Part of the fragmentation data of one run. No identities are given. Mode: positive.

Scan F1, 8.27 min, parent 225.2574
# M/Z	abundance
143.9643	90
144.0789	68
158.9589	76
182.9585	100
184.9891	88
185.1163	70
200.0747	74
223.1661	46

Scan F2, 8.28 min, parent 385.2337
# M/Z	abundance
107.9436	3
122.0984	11
146.8223	12
152.1852	1
167.1024	9
269.8685	7
270.9878	9
296.9073	9
314.9964	9
337.1302	13
338.3500	8
362.2051	15
366.3568	6
367.3441	4
369.3799	9
373.4378	12
381.1264	5
383.2032	8
383.2811	8
383.3062	8
385.2345	100

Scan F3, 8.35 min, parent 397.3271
# M/Z	abundance
131.0850	11
135.0102	13
139.9217	16
149.1318	13
175.9955	15
197.1354	11
203.1718	17
226.1191	10
247.0707	10
269.2248	9
309.9797	13
313.1905	17
314.2057	8
317.0944	9
321.1581	13
325.7466	8
337.2032	12
342.7810	13
356.9594	13
365.7209	14
371.8549	13
378.4309	13
385.8420	10
395.1744	18
395.2179	16
395.2734	11
395.3722	10
397.3286	100

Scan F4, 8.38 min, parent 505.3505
# M/Z	abundance
95.0948	14
107.0893	16
138.9700	19
142.0674	12
144.0789	16
191.1131	11
239.0844	16
304.9824	9
311.1898	9
315.0000	16
356.8542	9
371.2450	10
381.2974	14
382.2929	15
399.2320	11
417.2251	12
421.2225	11
436.9034	15
449.3159	12
464.1764	12
466.3142	16
467.3720	10
479.9673	13
480.3118	11
498.9742	10
501.7076	13
503.3457	17
505.3473	100

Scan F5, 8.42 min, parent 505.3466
# M/Z	abundance
107.0852	28
132.9922	21
155.0118	19
226.2179	22
227.1198	21
239.0044	8
239.1515	8
274.8773	21
284.2541	31
303.1190	13
312.1595	24
363.3651	21
364.0407	15
376.2545	15
423.3001	23
435.3034	18
436.9534	17
447.3692	18
454.2059	15
463.3580	13
467.3162	16
498.4011	12
501.4091	21
502.2561	10
502.3479	29
503.3260	53
503.3782	20
505.3486	100

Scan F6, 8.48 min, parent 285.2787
# M/Z	abundance
103.0763	23
153.1343	16
171.1062	23
173.1560	17
174.1679	13
176.0694	23
181.1600	29
182.0075	16
201.1910	25
215.2106	26
216.0615	21
220.1971	19
225.0102	28
257.2462	16
283.1411	35
285.2779	100

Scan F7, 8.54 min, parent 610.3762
# M/Z	abundance
133.0864	17
181.0396	15
198.0504	15
202.9905	17
228.1738	15
267.1326	17
275.9178	16
306.2281	15
311.2897	18
313.2788	18
407.2248	22
411.3571	24
443.2830	17
456.7077	20
484.2850	16
521.2590	16
572.3336	15
575.7858	20
576.3820	100
576.8868	85
577.3886	41
579.8713	18
593.5083	16
605.8528	16
606.8884	22
607.3817	20
608.4069	28
608.4541	24

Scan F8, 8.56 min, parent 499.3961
# M/Z	abundance
139.0779	6
155.0365	7
181.9725	10
183.1019	11
194.1347	7
226.9509	15
233.1639	7
281.1187	6
292.7791	7
320.8906	9
342.0996	5
350.0595	10
353.2504	6
397.1430	8
419.3788	11
419.4230	7
440.3293	6
455.3611	8
455.6744	8
462.2788	9
476.3595	10
483.3522	8
495.5746	5
496.2483	7
496.5742	15
497.3706	8
497.5703	9
499.3919	100

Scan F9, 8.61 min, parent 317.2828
# M/Z	abundance
117.0713	23
124.1165	22
137.1296	24
146.1092	22
153.1367	34
161.1366	25
182.1631	21
191.1760	25
192.1901	24
193.2040	24
205.1908	46
213.0036	24
217.1984	29
220.2176	31
221.1992	15
234.0032	10
251.7157	32
269.0744	16
296.9585	22
299.2718	43
299.3123	30
299.8083	31
300.2765	67
315.1110	31
315.2251	100
317.2860	49

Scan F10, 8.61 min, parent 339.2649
# M/Z	abundance
135.0101	38
171.0199	32
238.0851	38
270.9804	35
298.1154	26
319.8929	33
325.8326	38
326.7097	10
337.1064	33
337.3236	43
339.2696	100

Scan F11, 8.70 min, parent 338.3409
# M/Z	abundance
100.0762	19
109.0984	15
127.9280	15
135.0033	27
139.1085	15
149.1391	15
156.1363	13
171.1581	20
181.1681	17
195.1844	19
198.1848	18
205.1957	15
226.2179	15
228.9711	15
253.9659	14
254.2419	26
268.2722	17
270.9911	15
278.1503	20
292.0000	15
296.2973	17
303.3016	14
319.2956	12
320.2885	12
320.9834	15
321.3174	34
322.3115	12
338.3377	100

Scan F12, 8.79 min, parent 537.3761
# M/Z	abundance
109.0423	13
117.0909	11
135.0057	11
236.1364	12
291.2151	17
315.0002	24
315.2687	13
332.0123	14
333.9442	13
345.8537	12
359.0274	12
371.8245	12
389.2901	11
422.2669	15
443.2872	12
470.7947	16
478.3456	16
503.2871	12
504.4352	18
505.4817	11
523.4105	12
534.3598	31
534.4106	12
534.4778	12
535.3470	22
535.3975	27
535.4951	11
537.3779	100

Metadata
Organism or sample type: Homo sapiens
Acquired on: maXis
Study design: Skin swabs from many body sites of two healthy volunteers were analysed by LC-MS/MS to map the molecular composition of the skin surface in 3D. Beauty products used by the subjects and blanks are also included.
Sample: clinical group: healthy; material: skin swab; method: electrospray ionization (positive), C18 reverse phase, maXis Impact; extract: ethanol-water (1:1)
Study: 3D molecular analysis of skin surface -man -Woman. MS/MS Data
